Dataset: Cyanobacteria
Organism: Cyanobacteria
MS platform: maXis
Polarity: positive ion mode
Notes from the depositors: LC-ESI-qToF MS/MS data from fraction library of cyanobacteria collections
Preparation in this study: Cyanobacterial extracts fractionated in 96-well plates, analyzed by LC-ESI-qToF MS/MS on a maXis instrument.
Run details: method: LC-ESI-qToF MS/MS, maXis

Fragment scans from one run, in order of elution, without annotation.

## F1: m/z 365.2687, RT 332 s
# mass|Relative %
365.268|100
363.249|25
363.193|10
352.219|7
349.201|6
347.262|14
337.269|6
313.678|8
303.199|8
282.688|6
279.156|6
265.056|7
249.140|7
214.914|6
194.135|6
164.070|6
151.076|8
146.105|6

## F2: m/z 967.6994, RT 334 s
# mass|Relative %
786.358|5
729.019|4
643.319|4
511.197|5
506.720|4
500.383|4
497.350|16
496.348|26
495.344|100
493.326|4
429.206|4
387.152|4
365.223|4
356.021|4
326.173|4
247.236|4
209.069|5
191.043|4

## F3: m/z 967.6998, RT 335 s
# mass|Relative %
965.588|7
555.384|6
497.357|12
496.448|6
496.347|35
495.344|100
491.303|6
421.199|6
419.693|6
385.208|6
377.218|5
341.183|5
288.102|6
256.096|6
218.124|5
207.142|6
182.898|7
158.965|6

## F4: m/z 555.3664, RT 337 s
# mass|Relative %
555.365|100
553.349|29
529.488|8
514.368|7
513.362|16
504.313|6
486.887|6
459.186|6
429.681|7
319.176|7
299.074|7
285.123|6
274.045|6
243.145|7
180.104|9
157.106|7
142.082|7
128.064|8

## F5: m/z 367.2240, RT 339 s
# mass|Relative %
367.225|53
365.268|100
365.206|15
349.213|8
347.264|16
345.191|7
327.977|7
313.185|9
247.127|9
230.125|9
197.082|8
194.128|7
165.093|8
161.101|9
157.087|9
152.089|7
115.067|7
112.081|9

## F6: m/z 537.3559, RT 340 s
# mass|Relative %
537.354|20
514.402|5
497.352|19
496.602|4
496.347|47
495.346|100
481.798|5
455.343|4
400.299|4
384.296|10
383.290|5
377.206|5
203.145|4
202.174|4
199.160|5
178.165|4
150.136|5
108.088|4

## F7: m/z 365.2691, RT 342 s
# mass|Relative %
365.268|100
363.249|5
363.167|2
350.216|2
349.216|3
347.257|19
345.195|2
327.212|3
322.860|2
319.264|2
305.244|2
286.311|3
250.184|2
194.133|3
165.091|2
137.064|2
123.082|2
105.072|3

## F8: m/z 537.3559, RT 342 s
# mass|Relative %
537.354|22
513.347|3
499.355|2
498.359|3
497.343|7
496.347|24
495.343|100
480.475|2
477.337|3
274.164|2
223.066|2
209.138|2
205.165|2
197.062|2
183.140|2
176.160|3
158.111|3
135.119|3

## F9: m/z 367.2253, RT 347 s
# mass|Relative %
367.224|100
365.680|5
365.269|89
365.198|10
365.139|13
364.847|5
351.192|7
350.274|7
349.212|21
347.254|10
243.120|5
207.131|5
199.149|5
151.076|8
145.106|6
141.009|5
135.116|6
105.074|7

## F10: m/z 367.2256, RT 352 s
# mass|Relative %
367.226|100
365.269|20
365.202|1
365.139|2
350.219|1
349.213|11
347.259|5
337.280|1
337.141|1
319.261|1
306.250|1
305.248|2
281.225|1
165.091|2
159.109|1
147.115|1
146.093|1
91.050|1

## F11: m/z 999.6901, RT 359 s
# mass|Relative %
999.692|10
512.339|26
511.338|100
493.338|9
447.170|5
426.315|5
425.289|8
424.367|6
424.291|14
423.285|16
409.267|8
405.744|5
405.271|7
383.300|6
325.191|8
232.076|5
205.157|5
197.146|7

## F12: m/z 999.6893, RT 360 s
# mass|Relative %
999.688|6
513.343|7
512.343|33
511.451|2
511.339|100
509.329|4
496.347|3
493.323|5
441.295|6
425.297|3
424.291|10
423.891|2
423.288|25
394.284|2
383.293|4
380.271|4
365.282|2
125.098|2

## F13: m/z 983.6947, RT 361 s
# mass|Relative %
983.686|9
512.341|14
511.338|53
500.371|5
497.351|11
496.345|40
495.343|100
493.326|12
489.361|5
424.293|6
423.285|11
403.310|5
401.301|7
385.306|5
384.296|9
383.293|16
365.284|6
161.132|7

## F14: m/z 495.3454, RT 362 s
# mass|Relative %
495.344|100
493.316|15
476.278|4
437.338|5
383.296|6
347.269|5
317.206|5
316.224|5
315.114|5
313.667|7
217.201|5
209.118|6
193.156|5
189.160|6
173.141|6
147.122|5
136.085|5
131.085|5

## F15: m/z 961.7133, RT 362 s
# mass|Relative %
493.327|24
489.351|20
402.313|22
401.304|67
399.291|43
385.300|23
384.298|57
383.293|100
366.290|19
365.284|33
265.201|16
217.161|15
179.143|16
173.129|22
163.115|15
161.135|46
135.117|41
107.074|16

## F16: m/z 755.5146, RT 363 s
# mass|Relative %
753.003|3
513.343|7
512.344|36
511.845|3
511.340|100
511.242|4
424.293|8
423.288|14
395.294|4
394.281|4
384.295|3
383.292|7
380.259|6
366.289|3
365.282|4
268.299|3
189.165|3
110.035|3

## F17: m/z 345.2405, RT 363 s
# mass|Relative %
345.239|100
343.221|38
328.236|11
327.229|11
325.214|9
300.178|7
287.210|6
269.304|5
261.156|6
251.173|5
229.159|6
221.114|5
196.077|6
180.944|5
175.104|6
167.035|6
107.085|6
95.051|7

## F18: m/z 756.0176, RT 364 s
# mass|Relative %
754.347|6
537.353|4
513.350|7
512.342|33
511.337|100
489.364|4
425.289|6
424.286|5
423.288|17
409.324|4
383.294|10
373.151|4
287.136|4
267.088|4
244.188|4
195.128|4
189.166|5
174.136|4

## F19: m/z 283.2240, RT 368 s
# mass|Relative %
283.224|100
274.107|6
264.234|6
247.168|7
244.136|7
240.162|8
229.132|6
221.197|6
214.133|6
199.148|6
198.128|7
163.150|7
161.128|6
154.976|7
147.115|6
111.084|9
109.048|6
97.105|6

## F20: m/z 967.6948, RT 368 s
# mass|Relative %
967.691|10
586.821|4
511.338|7
497.348|4
496.486|4
496.349|30
495.344|100
495.271|4
493.335|6
493.278|4
359.171|4
354.899|4
351.165|5
299.146|5
261.082|4
239.130|4
191.040|4
158.965|4

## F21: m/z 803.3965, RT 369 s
# mass|Relative %
774.437|8
761.240|8
742.380|8
741.370|13
658.384|10
567.319|8
496.354|18
495.406|8
495.349|21
340.214|9
336.130|18
335.123|100
333.166|8
317.207|20
299.192|8
291.164|8
213.048|8
181.018|8

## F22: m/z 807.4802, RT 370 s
# mass|Relative %
648.321|4
606.647|4
497.349|6
497.284|4
496.344|7
495.343|20
449.273|4
423.282|4
373.667|5
370.166|4
355.165|4
337.124|6
336.130|16
335.124|100
321.270|4
317.200|8
313.054|4
176.115|4

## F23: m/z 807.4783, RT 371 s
# mass|Relative %
687.362|6
565.822|6
511.345|6
499.239|7
497.352|6
496.339|6
495.345|36
446.127|6
339.189|12
337.140|12
336.131|15
335.124|100
320.240|6
317.205|14
301.206|6
257.093|6
227.178|5
143.101|5

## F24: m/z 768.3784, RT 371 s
# mass|Relative %
768.369|100
765.440|8
701.368|9
696.342|8
655.322|13
654.315|7
557.317|9
511.339|8
506.240|10
496.351|14
495.339|36
406.177|9
403.186|7
398.202|7
335.145|14
301.141|19
295.189|9
105.072|7

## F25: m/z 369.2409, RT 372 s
# mass|Relative %
369.240|100
367.223|12
353.263|4
352.233|7
351.226|15
349.207|4
320.262|4
225.125|6
211.146|4
195.097|5
172.115|5
159.121|4
146.093|4
142.087|5
137.129|5
134.100|5
117.070|4
107.080|4

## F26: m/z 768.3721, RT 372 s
# mass|Relative %
768.368|100
766.524|9
655.354|13
654.316|9
556.276|11
511.338|9
507.241|10
506.236|8
495.344|17
408.183|11
406.188|10
387.191|8
337.137|9
301.147|11
295.227|12
291.187|12
277.137|14
176.088|8

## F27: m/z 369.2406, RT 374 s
# mass|Relative %
369.242|100
367.226|9
352.238|9
351.230|42
349.202|8
348.251|9
334.190|11
327.162|9
324.313|9
299.178|10
283.264|10
249.165|10
203.194|11
169.060|11
161.131|9
148.113|10
145.099|8
117.074|8

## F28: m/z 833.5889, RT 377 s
# mass|Relative %
831.543|3
512.339|9
511.340|15
493.236|5
453.323|3
361.197|4
349.176|3
348.291|4
347.150|3
346.245|17
345.240|100
344.229|4
343.222|4
329.234|3
327.231|8
299.198|7
287.112|3
142.037|3

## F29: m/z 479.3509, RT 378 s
# mass|Relative %
479.350|100
436.182|7
426.234|7
419.322|8
383.296|8
373.143|7
283.217|7
269.125|7
227.184|7
225.163|8
215.179|7
215.145|7
199.151|9
195.105|7
161.128|8
159.108|8
135.121|7
132.095|9

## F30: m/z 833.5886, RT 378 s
# mass|Relative %
717.414|8
660.243|8
591.342|8
565.741|8
512.339|8
511.334|29
494.245|8
423.282|13
383.241|10
365.280|14
364.283|10
349.177|9
346.241|34
345.241|100
327.232|16
303.001|9
293.123|8
135.119|10

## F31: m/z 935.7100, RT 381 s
# mass|Relative %
715.848|7
512.338|12
503.173|8
495.340|16
481.354|18
480.353|38
479.349|100
461.338|9
448.897|8
421.273|7
384.423|7
383.291|12
366.914|8
339.190|7
303.240|7
163.115|8
131.091|8
109.098|7

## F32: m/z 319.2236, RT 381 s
# mass|Relative %
319.221|33
317.209|100
297.182|5
291.775|5
286.186|8
274.168|13
257.152|5
256.159|10
253.142|7
229.129|5
218.986|6
217.152|5
197.129|6
190.095|5
161.138|5
156.033|5
107.087|5
95.089|5

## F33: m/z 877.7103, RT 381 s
# mass|Relative %
816.380|6
582.432|7
480.351|9
479.348|27
441.358|7
440.363|20
439.357|100
422.348|7
419.669|7
419.183|12
392.299|7
391.282|6
373.086|6
321.135|7
313.252|19
146.074|7
123.122|7
111.117|6

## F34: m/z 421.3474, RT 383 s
# mass|Relative %
421.348|100
419.276|87
419.183|19
365.281|11
346.246|11
317.170|15
311.240|10
257.192|12
241.195|11
231.207|15
213.166|10
205.162|11
203.184|12
203.142|20
201.165|26
177.128|14
163.149|10
161.133|15

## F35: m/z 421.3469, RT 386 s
# mass|Relative %
421.346|54
419.275|100
419.185|18
365.287|10
345.257|10
271.212|9
227.145|10
225.169|9
203.181|9
201.164|10
189.166|9
187.143|8
171.120|9
149.138|8
119.089|8
107.087|20
93.075|9
91.054|12

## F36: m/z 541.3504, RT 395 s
# mass|Relative %
541.349|29
539.374|30
538.363|12
499.030|12
472.328|11
471.308|19
445.177|12
426.328|9
425.295|9
424.291|25
423.286|100
395.660|10
357.189|9
347.287|9
289.119|12
278.125|9
263.138|10
160.086|10

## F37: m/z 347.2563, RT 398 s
# mass|Relative %
347.257|100
345.232|6
345.195|8
330.251|7
329.243|41
323.697|8
304.677|9
285.224|8
271.323|8
270.318|11
243.138|7
179.075|10
163.146|8
159.111|7
105.070|7

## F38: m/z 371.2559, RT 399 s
# mass|Relative %
371.255|100
369.239|48
369.167|9
353.246|11
352.320|5
351.221|9
342.095|5
331.268|5
324.345|6
323.201|6
320.151|7
271.310|5
270.311|16
261.149|5
232.925|5
167.079|6
161.098|5
159.113|6

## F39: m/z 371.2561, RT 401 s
# mass|Relative %
371.254|100
369.237|15
355.185|5
354.245|5
353.240|6
351.256|4
342.176|5
331.259|5
277.823|4
274.130|4
270.316|10
227.125|7
195.066|5
186.150|4
161.125|4
144.091|5
121.105|6
101.057|4

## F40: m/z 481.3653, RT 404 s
# mass|Relative %
481.366|100
479.348|54
465.331|7
461.312|7
439.359|11
329.102|7
315.268|14
311.230|8
297.254|12
295.257|7
241.185|7
201.164|16
201.058|8
191.005|8
161.137|11
133.113|9
109.103|13
105.068|7

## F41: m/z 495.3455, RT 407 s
# mass|Relative %
495.342|71
493.329|30
493.134|8
460.342|8
442.297|14
441.314|9
438.343|22
437.341|100
431.163|8
419.326|10
380.853|8
311.251|9
253.123|9
177.136|8
169.102|8
151.113|12
147.117|12
90.978|8

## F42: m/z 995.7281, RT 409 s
# mass|Relative %
993.455|7
764.610|7
650.685|7
541.345|8
539.355|8
538.356|45
538.101|6
537.356|100
534.869|7
485.250|6
481.367|15
479.402|7
390.264|6
360.213|6
344.109|6
159.111|6
135.118|6
113.062|6

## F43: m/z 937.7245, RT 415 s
# mass|Relative %
889.470|7
852.700|7
692.794|5
562.783|7
482.361|18
481.364|79
480.350|24
479.349|100
477.065|5
438.363|5
419.482|5
352.219|5
329.868|5
325.009|5
292.139|7
261.855|5
252.152|6
226.952|6

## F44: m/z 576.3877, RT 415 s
# mass|Relative %
576.386|100
546.356|3
545.360|6
544.360|11
495.335|4
479.340|5
478.303|3
465.329|4
461.307|6
460.304|14
430.288|4
429.279|9
428.275|29
416.323|4
401.282|3
400.278|3
306.201|12
121.048|3

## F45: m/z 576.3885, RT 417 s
# mass|Relative %
576.388|100
546.371|1
545.366|4
544.363|4
480.371|1
479.351|1
462.307|1
461.304|2
460.303|3
429.281|3
428.277|16
400.280|1
348.212|2
307.209|1
306.206|4
290.196|1
181.096|1
174.090|1

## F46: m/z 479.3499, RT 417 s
# mass|Relative %
479.349|100
477.315|22
477.264|9
439.353|9
425.869|10
422.348|8
421.346|8
366.175|10
315.278|9
257.087|10
238.235|8
219.186|8
217.159|10
213.158|8
146.103|8
135.116|11
131.093|8
130.081|8

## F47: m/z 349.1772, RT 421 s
# mass|Relative %
349.178|100
347.258|9
339.146|6
333.278|6
315.277|8
308.913|6
299.058|6
295.681|6
285.133|6
284.881|6
271.324|6
235.201|6
218.077|6
214.095|6
156.028|6
155.102|6
129.069|6
107.054|6

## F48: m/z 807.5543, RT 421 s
# mass|Relative %
482.375|7
481.363|13
446.838|7
365.168|6
364.179|6
353.165|6
352.268|6
351.252|11
351.182|10
350.183|23
349.297|6
349.177|100
345.672|6
319.233|6
301.169|6
292.204|6
265.160|6
149.096|6

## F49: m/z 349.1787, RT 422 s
# mass|Relative %
349.177|100
331.682|6
321.150|6
308.903|5
302.140|6
271.314|5
263.032|5
259.105|5
253.143|6
235.103|6
218.036|5
215.100|10
180.091|4
157.107|6
157.062|5
142.954|6
139.008|4
132.084|6

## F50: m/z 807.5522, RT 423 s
# mass|Relative %
609.362|7
573.395|7
539.224|7
492.919|6
486.738|7
481.374|14
421.343|7
369.210|6
352.257|6
351.183|11
350.180|23
349.178|100
320.914|8
301.110|6
262.928|6
223.132|7
205.057|7
197.152|7

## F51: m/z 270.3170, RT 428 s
# mass|Relative %
270.316|100
252.199|5
251.199|6
248.270|6
207.094|7
167.107|7
158.964|4
153.103|7
141.125|6
140.960|7
135.003|6

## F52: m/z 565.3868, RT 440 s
# mass|Relative %
565.387|100
563.335|10
505.377|4
496.339|7
483.087|5
471.145|4
435.247|4
419.049|4
365.193|5
340.063|5
308.913|4
294.942|5
271.130|4
243.098|5
222.080|4
211.149|5
125.059|5
98.973|5

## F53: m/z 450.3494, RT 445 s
# mass|Relative %
442.118|35
439.351|70
425.332|35
422.349|53
421.350|73
383.297|46
313.253|100
243.186|49
218.192|38
217.158|94
205.160|51
175.144|37
175.111|35
161.131|43
148.135|36
133.111|40
109.101|76
107.087|40

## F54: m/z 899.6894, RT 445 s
# mass|Relative %
864.487|7
804.445|6
702.456|8
684.344|6
479.350|31
463.347|13
462.338|43
461.338|100
450.849|7
440.366|9
439.359|13
422.350|9
376.234|7
350.120|7
233.227|7
215.104|7
201.160|7
135.119|7

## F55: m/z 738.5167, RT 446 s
# mass|Relative %
738.518|11
735.399|8
560.331|7
559.339|8
547.331|20
542.311|8
541.325|10
524.318|8
523.314|9
481.354|7
480.352|24
479.351|100
439.352|7
372.883|7
345.111|7
286.309|18
279.192|8
191.153|7

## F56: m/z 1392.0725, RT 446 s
# mass|Relative %
938.722|2
937.717|11
936.716|12
935.705|27
933.172|2
932.712|3
708.030|2
707.522|3
705.019|3
704.522|3
696.019|2
481.358|4
480.353|30
479.351|100

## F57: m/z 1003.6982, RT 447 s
# mass|Relative %
936.719|5
935.710|6
776.021|4
775.531|5
772.504|11
756.484|4
616.325|11
615.318|11
609.307|12
549.340|8
548.338|33
547.336|100
543.308|5
481.356|5
480.354|25
479.856|5
479.351|94
158.965|5

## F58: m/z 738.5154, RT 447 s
# mass|Relative %
738.506|11
706.455|10
648.844|10
548.346|23
547.335|62
541.323|20
511.337|10
510.334|14
481.355|17
480.350|56
479.352|100
374.303|10
343.227|10
284.336|19
279.127|10
247.212|15
235.127|11
137.132|10

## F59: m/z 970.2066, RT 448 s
# mass|Relative %
936.712|13
935.706|14
747.004|6
740.032|10
739.512|7
739.011|12
738.522|20
560.337|5
549.344|7
548.337|27
547.337|57
512.341|5
510.340|6
481.355|13
480.351|23
479.349|100
425.241|5
191.189|5

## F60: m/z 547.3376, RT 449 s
# mass|Relative %
547.338|44
545.370|5
524.315|6
523.305|6
481.364|5
480.350|22
479.350|100
479.189|6
421.350|5
409.353|6
321.064|6
284.203|5
163.105|6
136.071|9
